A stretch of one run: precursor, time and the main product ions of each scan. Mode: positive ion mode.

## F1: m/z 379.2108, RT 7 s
strong (>30%): 214.9536 256.9611
medium (5-30%): 258.9501 149.0233 154.9321 258.9677 280.0952 379.2057 196.9459 257.0071 172.9436 292.9366 195.0353 249.0814 274.9152 319.0071 257.9698 238.8654

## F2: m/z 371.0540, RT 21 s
strong (>30%): 195.0255 268.2503 116.9605
medium (5-30%): 328.9883 59.0585 266.9862 59.0656

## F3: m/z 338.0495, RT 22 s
strong (>30%): 179.0401 177.0429
medium (5-30%): 71.0383 285.0486 88.0635 232.0469 283.0537
weak (<5%): 105.0898 90.0606 73.0345 230.0472 336.0662 196.0696 124.0405 141.0666 194.0673 88.0784 126.0371

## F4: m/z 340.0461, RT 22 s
strong (>30%): 179.0396 177.0440 181.0365
medium (5-30%): 71.0388 88.0642 287.0553 73.0355 232.0441 234.0342
weak (<5%): 90.0613 105.0885 196.0669 124.0405 285.0437 287.0472 107.0871 126.0361 323.2225

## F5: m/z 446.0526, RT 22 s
strong (>30%): 179.0399 177.0422 287.0406 285.0475 338.0522 340.0449
medium (5-30%): 232.0426 181.0381 88.0646 283.0560 230.0455 219.0552 172.8526 301.8774 429.2258
weak (<5%): 71.0365 337.8447 234.0410

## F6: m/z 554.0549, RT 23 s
strong (>30%): 242.0002 112.8966 207.9831 294.8706 292.8787 193.9958 226.0249 389.9793 208.0122 320.7192 299.9030 493.8583 268.8229 165.9653
medium (5-30%): 374.0403 114.8998 292.8606 286.7651

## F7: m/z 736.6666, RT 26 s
strong (>30%): 638.7985 540.7213 442.7397 736.6744 292.8694 234.9153 294.8723 308.8454 490.8134 316.9135 480.7748 136.9391 332.8887 310.8386 578.7253 392.8972 440.7361 586.8049

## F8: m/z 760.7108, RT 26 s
strong (>30%): 760.7108 564.7604 466.7756 580.7352 308.8477
medium (5-30%): 292.8741 662.7402 294.8732 234.9173 286.7979 310.8408 464.7837 316.9230 588.7993 332.8901 482.7513 270.8289 562.7535

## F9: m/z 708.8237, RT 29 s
strong (>30%): 610.8488 512.8709 332.8930 316.9187 708.8240 234.9166 414.8957
medium (5-30%): 136.9395 528.8433 218.9417 610.8093 430.8661
weak (<5%): 452.8611 512.8046 317.0573 236.9224 512.9980 334.8831

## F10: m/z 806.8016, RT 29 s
strong (>30%): 610.8469 512.8702 332.8956 806.8066 234.9150 528.8412 316.9238 626.8138 414.8959
medium (5-30%): 136.9382 708.8214 708.8507 218.9431 708.7883 626.8326 588.7808 550.8129 528.7582

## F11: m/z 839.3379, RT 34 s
strong (>30%): 453.1655 425.1344
medium (5-30%): 839.3351

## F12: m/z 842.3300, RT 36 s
strong (>30%): 455.1706 456.1714 454.1721 427.1392 453.1700
medium (5-30%): 428.1380 842.3401
weak (<5%): 426.1269 425.1393 426.1502 438.2132 428.1089 425.1529

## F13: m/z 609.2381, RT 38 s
strong (>30%): 195.0350 609.2385
medium (5-30%): 116.9672
weak (<5%): 134.9787

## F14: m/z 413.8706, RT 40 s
strong (>30%): 341.1911 397.0533 285.1323 267.1184
medium (5-30%): 119.0891 293.0062 223.0577 353.9431 100.1106 195.0507 354.0268 348.2878 323.1794
weak (<5%): 223.0408

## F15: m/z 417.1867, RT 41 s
strong (>30%): 119.0852 120.0885
medium (5-30%): 121.0920 135.0794
weak (<5%): 136.0831 133.0640 91.0542 117.0690 283.1454 137.0855 134.0665 297.1236 107.0854 282.1404 118.0731 296.1185 92.0566 115.0525

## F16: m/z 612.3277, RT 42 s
strong (>30%): 198.1273 612.3324 552.1375
medium (5-30%): 195.0348 196.0391 453.1720 454.1654 595.1542
weak (<5%): 91.0543 197.0410 551.1329 181.1004 198.1851 438.2027 116.9663 576.1517 487.0681 407.0123

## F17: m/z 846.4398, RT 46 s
strong (>30%): 415.2109 432.2379
medium (5-30%): 846.4434 119.0855 281.1378
weak (<5%): 135.0800 397.2010 295.1176

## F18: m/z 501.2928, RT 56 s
strong (>30%): 501.2946
medium (5-30%): 59.0628
weak (<5%): 312.2580 375.9648 396.9353 381.1419 441.1322 337.2030 88.0787 440.9594 441.1955 311.2514 397.0292 442.1728 298.9545 380.9525 307.1640 119.0876

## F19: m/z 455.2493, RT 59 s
strong (>30%): 455.2518 59.0629
medium (5-30%): 283.2823
weak (<5%): 335.1904 453.7148 335.0475 282.2850 438.3216 195.0397 395.1220 332.8779 292.9910 263.1282 395.1618 239.1301 149.0229 397.1686 397.3119

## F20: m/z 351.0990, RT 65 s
strong (>30%): 351.1031
medium (5-30%): 277.0842 193.0657 295.0966 232.9719 221.0982
weak (<5%): 133.0285 228.8638 59.0618

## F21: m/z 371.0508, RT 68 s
strong (>30%): 59.0628 371.0519 195.0310 116.9638
medium (5-30%): 268.2570 233.0943 85.0288 118.9855
weak (<5%): 232.9845

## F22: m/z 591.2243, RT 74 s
strong (>30%): 195.0354
medium (5-30%): 591.2291 532.2546 116.9665 397.2958
weak (<5%): 408.2710 386.2899 537.9355 59.0630 386.2802 531.2574 134.9759 531.1744 417.1702 89.0614 133.0866

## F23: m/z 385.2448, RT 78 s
strong (>30%): 59.0621 161.0926 55.0248
medium (5-30%): 289.9380 119.0854 144.0633 273.2151 57.0730 368.2269 72.0488 195.0300 128.9531
weak (<5%): 91.0613

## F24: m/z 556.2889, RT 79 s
strong (>30%): 556.2879 257.1367
medium (5-30%): 415.2716 380.1502 398.1523 273.1380 185.0797 496.2849 266.1478 227.1357 522.2899 380.1324 144.0419 397.1352
weak (<5%): 398.1726 369.2798 228.1356 171.0629

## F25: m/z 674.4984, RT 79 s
strong (>30%): 674.5023
medium (5-30%): 657.4772 503.3063
weak (<5%): 89.0612 614.1957 133.0831 177.1112 672.3796 509.2024 544.1802 177.1193 395.2839 657.3466

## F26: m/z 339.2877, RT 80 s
strong (>30%): 339.2917 158.9962
medium (5-30%): 98.9759 219.0196 256.9654 159.0321 95.0929 247.2451
weak (<5%): 279.0364 274.9821 83.0854 219.0627 81.0692 195.0352 123.1299 278.9044 279.0529 69.0722

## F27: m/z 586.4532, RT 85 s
strong (>30%): 586.4498
medium (5-30%): 415.2539 569.4352 177.1120 133.0858
weak (<5%): 569.4139 89.0623 243.2314 287.2626 57.0720 133.0768 580.7218

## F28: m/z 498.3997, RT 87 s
strong (>30%): 498.3937 478.3205 327.2008 434.2573 481.3685
medium (5-30%): 133.0874 372.9730 434.2838 449.2901 449.2803 390.2136 89.0598 177.1144 243.2348
weak (<5%): 405.2133 448.2903 100.1110 184.0688

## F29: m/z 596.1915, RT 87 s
strong (>30%): 579.1650 523.1029 596.1928
medium (5-30%): 359.0801 117.0107 493.0983 415.1410
weak (<5%): 467.0363 577.2903 402.1947 549.1558 377.0841 577.3240 594.5004 548.1256

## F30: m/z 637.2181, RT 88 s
strong (>30%): 637.2151
medium (5-30%): 59.0622
weak (<5%): 620.4349 620.4124 635.1793 517.3492 133.0836 349.1722 195.0372 619.4263 577.3751 431.2196 135.0907 293.2341

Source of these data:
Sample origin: Mus musculus
Study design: Male mice of three strains (BKS, BL6, BTBR) with wild-type or db/+ or ob/+ genotypes were fed a control diet or a 54% lard high-fat diet for about 32 weeks. Lipidomics of sciatic nerve was used to find lipid changes linked to diet-induced peripheral neuropathy.
This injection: genotype: wild type; method: QTOF positive mode; time: 36 weeks of age; material: sciatic nerve; treatment: control diet; strain: BTBR
Study: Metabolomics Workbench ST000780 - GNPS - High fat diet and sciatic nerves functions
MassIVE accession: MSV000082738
